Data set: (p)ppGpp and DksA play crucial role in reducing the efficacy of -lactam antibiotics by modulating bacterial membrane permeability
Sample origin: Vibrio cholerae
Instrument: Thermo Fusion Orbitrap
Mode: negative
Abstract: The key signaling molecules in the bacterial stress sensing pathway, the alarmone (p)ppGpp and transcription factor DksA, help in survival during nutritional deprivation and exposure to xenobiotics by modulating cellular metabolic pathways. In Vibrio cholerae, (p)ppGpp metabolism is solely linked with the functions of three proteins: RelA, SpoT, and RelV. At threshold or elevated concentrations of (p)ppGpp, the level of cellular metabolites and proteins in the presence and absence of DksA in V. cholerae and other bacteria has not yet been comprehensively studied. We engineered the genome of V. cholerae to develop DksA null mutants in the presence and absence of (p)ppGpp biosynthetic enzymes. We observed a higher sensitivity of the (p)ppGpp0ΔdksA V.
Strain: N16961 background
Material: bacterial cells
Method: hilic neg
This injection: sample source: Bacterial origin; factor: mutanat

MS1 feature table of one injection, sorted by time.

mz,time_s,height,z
222.791,618,4.9e3,-
127.076,620,5.1e3,-
550.796,621,5.0e3,-
134.047,625,4.1e4,-
158.082,625,4.8e3,-
269.249,627,7.4e3,-
185.155,627,5.3e3,-
113.061,628,5.4e3,-
476.863,628,4.8e3,-
227.983,630,5.2e3,-
110.900,632,5.0e3,-
83.025,635,3.2e4,-
270.916,635,1.3e4,-
171.874,635,7.2e3,-
606.776,635,6.4e3,-
352.213,635,6.2e3,-
134.944,635,5.8e3,-
112.040,635,5.0e3,-
148.052,635,4.7e3,-
134.047,637,4.2e4,-
380.889,637,5.1e3,-
604.783,639,4.9e3,-
116.959,641,8.4e3,-
320.804,641,5.7e3,-
432.873,643,9.1e3,-
526.834,644,4.6e3,-
236.861,646,9.0e3,-
135.031,646,5.0e3,-
185.155,648,6.2e3,-
416.899,648,4.8e3,-
133.014,651,4.2e4,-
113.024,651,9.9e3,-
474.222,651,5.3e3,-
115.040,653,3.5e4,-
143.978,653,5.5e3,-
215.033,653,4.8e3,-
484.842,653,4.8e3,-
108.902,655,5.1e4,-
161.045,655,1.1e4,-
228.848,655,8.1e3,-
624.746,655,5.7e3,-
122.036,655,5.7e3,-
89.024,657,5.5e4,-
648.790,657,6.4e3,-
136.991,657,5.9e3,-
162.940,657,4.8e3,-
101.024,659,4.2e4,-
118.952,660,5.8e3,-
161.945,660,5.4e3,-
98.967,662,5.2e4,-
180.840,662,8.0e3,-
622.749,662,6.0e3,-
604.783,662,4.8e3,-
432.815,664,7.8e3,-
141.092,664,5.8e3,-
227.983,664,5.5e3,-
330.880,666,7.1e3,-
490.774,666,6.3e3,-
183.103,668,5.2e3,-
143.071,669,3.5e4,-
185.118,669,1.5e4,-
392.797,669,5.9e3,-
119.947,669,4.9e3,-
157.051,669,4.8e3,-
312.927,671,5.8e3,-
378.904,673,8.1e3,-
468.868,673,7.0e3,-
215.010,673,6.7e3,-
213.186,673,4.9e3,-
378.865,673,4.7e3,-
134.944,675,6.9e3,-
159.992,675,6.0e3,-
177.092,675,5.9e3,-
134.036,676,5.7e3,-
388.838,676,5.0e3,-
224.790,676,4.8e3,-
90.936,678,5.9e3,-
426.801,678,5.4e3,-
85.029,680,5.2e3,-
134.047,684,3.9e4,-
127.076,684,5.9e3,-
125.900,684,4.9e3,-
180.840,685,7.8e3,-
106.041,687,1.6e4,-
164.021,687,6.6e3,-
136.923,687,4.8e3,-
460.797,689,4.8e3,-
139.051,691,6.2e3,-
123.902,692,1.0e4,-
566.769,692,7.3e3,-
572.861,694,1.1e4,-
123.020,694,5.2e3,-
101.024,698,4.7e4,-
127.001,698,4.6e4,-
428.857,698,5.9e3,-
129.056,699,3.2e4,-
514.819,699,5.3e3,-
108.902,701,4.8e4,-
297.153,701,1.7e4,-
474.883,701,1.3e4,-
215.033,701,5.3e3,-
270.216,701,4.7e3,-
131.035,705,7.6e3,-
662.767,705,5.6e3,-
506.748,708,5.5e3,-
406.950,708,4.7e3,-
178.062,708,4.7e3,-
135.921,710,8.2e3,-
94.030,712,4.7e3,-
108.902,714,4.3e4,-
530.792,714,4.7e3,-
134.047,715,4.1e4,-
450.839,715,1.3e4,-
362.891,715,5.6e3,-
664.765,715,5.3e3,-
452.818,715,4.9e3,-
388.913,717,4.9e3,-
540.746,719,5.8e3,-
272.838,719,5.7e3,-
435.270,719,5.6e3,-
460.797,719,5.0e3,-
129.056,721,3.3e4,-
135.031,721,5.6e3,-
143.978,721,4.8e3,-
372.831,721,4.7e3,-
606.777,722,4.8e3,-
510.860,722,4.7e3,-
334.838,724,9.3e3,-
686.812,724,5.3e3,-
220.793,728,5.0e3,-
101.024,731,4.2e4,-
127.001,731,3.8e4,-
442.826,731,8.3e3,-
221.067,731,6.3e3,-
134.047,735,4.0e4,-
143.071,735,3.4e4,-
326.188,735,5.2e3,-
119.947,735,5.1e3,-
123.009,736,5.5e3,-
530.850,736,5.2e3,-
294.903,738,4.7e4,-
384.867,744,1.6e4,-
110.900,744,5.1e3,-
391.021,749,2.0e4,-
291.028,749,1.4e4,-
330.898,749,4.9e3,-
130.051,754,6.5e3,-
492.837,758,7.0e3,-
648.791,758,5.2e3,-
115.040,759,3.7e4,-
588.751,759,5.3e3,-
99.009,761,9.7e3,-
272.970,761,5.8e3,-
372.813,761,5.2e3,-
83.025,763,3.2e4,-
134.047,765,4.0e4,-
180.840,765,1.0e4,-
646.793,765,7.0e3,-
130.041,765,4.9e3,-
248.869,767,5.0e3,-
178.062,767,4.7e3,-
157.052,768,5.0e3,-
490.857,772,1.2e4,-
228.008,772,5.5e3,-
98.967,774,5.0e4,-
144.111,775,2.9e4,-
458.800,775,5.4e3,-
426.878,775,5.2e3,-
82.030,775,5.1e3,-
127.040,781,5.7e3,-
139.051,781,5.1e3,-
191.108,781,4.8e3,-
127.001,783,4.5e4,-
662.767,783,4.8e3,-
199.134,788,1.0e4,-
566.788,788,7.0e3,-
136.051,788,6.9e3,-
141.030,788,5.0e3,-
506.889,790,7.2e3,-
426.794,790,6.9e3,-
312.927,790,5.4e3,-
119.947,790,4.8e3,-
624.746,790,4.6e3,-
115.040,793,3.8e4,-
155.046,793,5.1e3,-
123.020,793,4.8e3,-
130.041,793,4.7e3,-
125.035,797,1.2e4,-
180.840,799,7.4e3,-
278.987,799,5.1e3,-
435.270,800,6.8e3,-
378.904,800,6.3e3,-
115.040,802,3.4e4,-
548.816,802,1.1e4,-
112.040,802,6.2e3,-
135.031,802,4.8e3,-
108.020,804,5.9e3,-
492.856,804,5.6e3,-
127.001,808,4.2e4,-
101.024,809,4.3e4,-
144.075,809,4.7e3,-
134.047,811,3.9e4,-
137.035,811,1.3e4,-
113.035,811,7.6e3,-
96.960,811,5.4e3,-
107.025,813,6.5e3,-
110.025,820,7.3e3,-
152.046,823,4.7e3,-
101.024,825,4.3e4,-
514.818,825,5.3e3,-
199.098,825,5.0e3,-
176.981,829,8.7e3,-
388.913,829,5.4e3,-
406.949,829,4.7e3,-
566.769,830,5.6e3,-
98.967,832,5.0e4,-
158.912,832,1.6e4,-
151.061,836,9.4e3,-
223.020,836,6.6e3,-
202.026,837,1.5e4,-
522.779,837,4.8e3,-
173.118,839,5.8e3,-
386.865,841,8.7e3,-
304.856,841,5.4e3,-
460.797,843,4.9e3,-
378.865,843,4.7e3,-
435.270,845,5.4e3,-
129.056,846,3.5e4,-
151.051,848,5.8e3,-
662.767,848,4.8e3,-
163.040,850,6.2e3,-
396.858,850,4.9e3,-
157.087,851,3.5e4,-
530.793,853,4.9e3,-
624.746,857,5.3e3,-
670.838,858,5.2e3,-
98.967,862,5.4e4,-
187.010,862,1.1e4,-
410.826,862,5.4e3,-
202.029,864,7.9e3,-
123.020,864,4.9e3,-
352.919,866,5.1e3,-
96.960,866,4.9e3,-
346.928,866,4.7e3,-
115.040,867,3.9e4,-
102.019,869,1.2e4,-
147.030,869,5.8e3,-
135.031,871,6.4e3,-
392.880,874,2.7e4,-
234.976,874,1.3e4,-
466.870,876,9.6e3,-
394.878,876,8.8e3,-
324.982,876,5.1e3,-
380.889,876,4.8e3,-
143.071,878,3.5e4,-
129.019,878,6.3e3,-
524.772,880,6.1e3,-
378.865,880,6.0e3,-
141.092,880,5.3e3,-
194.956,880,5.2e3,-
136.941,880,4.6e3,-
408.771,881,5.5e3,-
183.103,881,5.3e3,-
136.923,887,5.3e3,-
152.046,887,5.0e3,-
98.967,888,5.1e4,-
129.056,890,3.6e4,-
372.813,890,5.5e3,-
115.040,893,3.7e4,-
143.991,893,5.2e3,-
128.035,895,1.6e4,-
127.076,897,6.5e3,-
98.967,898,4.9e4,-
104.035,898,4.7e3,-
108.020,898,4.7e3,-
135.031,900,7.3e3,-
468.924,900,4.9e3,-
180.840,903,7.1e3,-
506.805,903,6.0e3,-
99.020,907,5.4e3,-
116.972,909,6.0e4,-
173.551,909,6.3e3,-
129.056,910,3.3e4,-
139.015,910,4.7e3,-
115.040,912,3.8e4,-
96.960,912,6.0e3,-
296.919,912,4.9e3,-
98.967,917,5.0e4,-
127.001,917,3.9e4,-
272.913,917,5.7e3,-
134.047,919,3.5e4,-
283.029,919,5.9e3,-
270.216,919,5.5e3,-
191.108,924,5.2e3,-
348.786,924,4.8e3,-
556.887,926,5.6e3,-
534.848,926,5.2e3,-
87.045,926,5.0e3,-
299.003,928,1.0e4,-
138.031,928,4.9e3,-
135.031,928,4.6e3,-
108.902,929,4.9e4,-
336.971,929,5.3e3,-
280.888,931,7.6e3,-
143.978,931,6.9e3,-
112.023,931,6.2e3,-
484.842,931,5.6e3,-
310.935,933,2.6e4,-
127.001,935,3.5e4,-
215.033,937,5.1e3,-
221.067,938,5.3e3,-
140.035,938,5.2e3,-
117.056,940,1.0e4,-
159.103,940,9.7e3,-
470.913,940,4.7e3,-
116.972,942,5.5e4,-
183.103,942,4.8e3,-
83.025,945,3.2e4,-
622.750,945,4.7e3,-
127.001,947,3.8e4,-
115.040,947,3.4e4,-
158.082,947,5.6e3,-
376.964,949,5.5e3,-
664.765,949,5.3e3,-
99.020,949,4.7e3,-
134.047,951,3.8e4,-
662.767,951,5.1e3,-
187.098,952,7.8e3,-
686.812,952,4.9e3,-
482.844,954,8.6e3,-
566.769,954,4.9e3,-
116.972,956,5.5e4,-
98.967,956,4.9e4,-
148.061,958,9.2e3,-
280.927,958,4.7e3,-
101.024,961,4.8e4,-
115.040,961,4.1e4,-
408.771,961,5.3e3,-
152.046,963,4.8e3,-
129.056,965,3.5e4,-
127.001,966,4.0e4,-
98.025,966,2.9e4,-
135.031,966,5.1e3,-
98.967,968,5.2e4,-
203.023,968,1.6e4,-
330.898,968,4.9e3,-
143.071,970,3.3e4,-
103.040,970,8.2e3,-
346.928,970,5.0e3,-
91.003,973,1.1e4,-
326.111,973,5.4e3,-
116.972,977,5.5e4,-
98.967,980,4.8e4,-
396.858,980,5.1e3,-
590.814,980,4.7e3,-
494.958,982,6.6e3,-
151.051,984,5.6e3,-
113.061,986,5.6e3,-
127.001,988,3.5e4,-
435.270,989,5.5e3,-
158.090,989,4.7e3,-
155.071,993,5.4e3,-
250.982,993,4.7e3,-
157.051,993,4.7e3,-
98.967,994,4.8e4,-
134.944,996,6.9e3,-
101.024,998,4.4e4,-
142.051,998,8.1e3,-
75.009,999,4.2e4,-
171.103,999,3.4e4,-
143.071,999,3.1e4,1
141.056,999,5.1e3,-
314.980,1001,1.1e4,-
205.160,1001,5.5e3,-
566.770,1003,4.8e3,-
135.031,1003,4.7e3,-
108.902,1005,4.9e4,-
116.972,1006,5.2e4,-
290.936,1006,6.4e3,-
157.051,1006,4.9e3,-
75.009,1010,4.2e4,-
115.040,1010,3.9e4,-
240.916,1010,8.2e3,-
121.039,1010,7.2e3,-
130.957,1010,5.5e3,-
116.035,1012,1.5e4,-
130.087,1013,2.2e4,-
116.972,1015,5.6e4,-
98.967,1015,4.6e4,-
134.047,1015,3.7e4,-
145.050,1015,7.0e3,-
236.971,1015,5.4e3,-
530.850,1015,4.8e3,-
111.009,1015,4.7e3,-
524.772,1017,5.4e3,-
510.934,1018,5.2e3,-
87.009,1024,1.6e4,-
132.982,1024,1.0e4,-
396.980,1024,6.9e3,-
180.840,1024,6.4e3,-
